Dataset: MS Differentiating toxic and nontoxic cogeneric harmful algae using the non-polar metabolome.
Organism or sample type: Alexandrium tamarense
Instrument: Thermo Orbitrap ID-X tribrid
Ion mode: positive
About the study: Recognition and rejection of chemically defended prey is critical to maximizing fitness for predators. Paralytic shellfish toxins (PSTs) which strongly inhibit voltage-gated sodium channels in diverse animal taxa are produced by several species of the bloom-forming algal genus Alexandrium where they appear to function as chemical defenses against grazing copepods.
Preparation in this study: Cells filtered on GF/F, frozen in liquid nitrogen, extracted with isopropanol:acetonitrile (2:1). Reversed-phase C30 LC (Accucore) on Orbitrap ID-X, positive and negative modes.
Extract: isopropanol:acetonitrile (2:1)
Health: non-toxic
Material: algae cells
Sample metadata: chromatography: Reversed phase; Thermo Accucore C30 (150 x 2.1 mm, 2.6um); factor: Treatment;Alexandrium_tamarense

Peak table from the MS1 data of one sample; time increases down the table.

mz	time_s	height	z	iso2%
1934.151	371	1.2e6	1	-
610.625	371	7.7e5	1	10
891.527	371	5.7e5	1	20
1404.913	371	5.6e5	1	35
989.561	372	2.7e6	1	24
907.522	372	1.8e6	1	23
1432.832	372	3.0e5	1	43
1071.701	372	6.3e5	1	12
1057.549	372	4.0e5	1	-
882.551	373	4.8e5	1	27
1082.715	373	3.8e5	1	-
952.724	373	3.2e5	1	29
980.755	374	3.6e5	1	20
1116.771	374	3.1e5	1	29
830.687	374	3.1e5	1	17
837.517	375	4.3e5	1	22
1074.833	376	4.2e5	1	29
1060.818	377	6.9e5	1	24
947.495	377	2.7e5	-	-
990.739	377	3.8e5	1	27
1030.603	379	2.5e6	1	36
965.480	379	1.9e6	1	41
1044.619	379	1.4e6	1	31
942.490	379	3.9e5	-	-
988.556	379	3.6e5	-	-
941.483	379	3.4e5	-	-
1015.792	379	3.3e5	1	21
692.531	379	3.0e5	-	-
880.703	379	2.8e5	-	-
686.572	380	2.8e6	1	14
984.786	380	9.4e5	1	25
1086.833	380	3.4e5	1	38
644.561	380	6.6e5	1	15
998.802	380	6.4e5	1	26
914.708	380	5.7e5	1	-
922.771	380	5.4e5	1	21
942.739	380	4.7e5	1	20
838.677	380	4.6e5	1	18
866.708	380	3.3e5	1	17
948.496	380	3.1e5	-	-
714.603	380	3.0e5	1	-
908.755	381	8.7e5	1	18
691.527	381	7.1e5	-	-
607.577	381	3.6e5	1	-
649.517	381	3.3e5	1	-
590.551	381	8.7e5	1	8
677.656	381	8.4e5	1	13
635.609	381	8.1e5	1	8
900.729	381	7.3e5	1	18
691.671	381	5.6e5	1	-
612.533	381	5.2e5	1	-
1454.929	382	7.6e5	1	51
480.514	382	6.0e5	1	-
1008.786	382	4.9e5	1	-
938.708	382	3.3e5	1	-
1354.897	382	2.8e5	1	43
1210.943	382	3.3e5	1	36
1136.849	382	3.2e5	1	-
1022.802	382	3.0e5	1	-
1554.107	383	4.0e5	1	67
1166.787	383	1.5e6	1	35
883.585	384	2.0e6	1	19
948.708	384	8.0e5	1	23
866.630	384	6.0e5	1	18
962.724	384	5.5e5	1	-
905.641	384	4.4e5	1	-
989.446	384	4.0e5	1	-
987.448	384	3.5e5	1	-
842.687	384	2.8e5	1	-
989.561	385	1.6e6	1	18
907.522	385	8.4e5	1	22
1070.823	385	3.7e5	1	22
966.572	385	1.5e6	-	-
1092.738	385	6.6e5	1	-
911.745	386	4.2e5	1	29
952.703	386	3.7e5	1	22
1214.917	386	4.7e5	1	38
762.709	386	2.8e5	1	-
1264.933	387	1.6e6	1	44
832.241	387	1.2e6	1	42
675.604	387	7.4e5	1	-
854.630	387	5.9e5	1	22
802.740	387	4.1e5	1	-
701.619	387	2.1e6	1	13
723.601	387	1.8e6	1	11
1380.913	387	1.8e6	1	37
788.724	387	1.0e6	1	10
746.677	387	8.2e5	1	14
1280.882	387	7.0e5	1	31
1094.754	387	5.3e5	1	25
697.586	387	5.3e5	1	-
659.484	387	4.2e5	1	-
872.698	387	3.7e5	1	-
414.270	387	3.3e5	-	-
313.274	387	3.2e5	-	-
586.541	388	2.0e6	1	8
960.786	388	6.8e5	1	19
551.503	388	5.3e5	1	-
416.373	388	4.9e5	-	-
1155.048	388	4.4e5	1	22
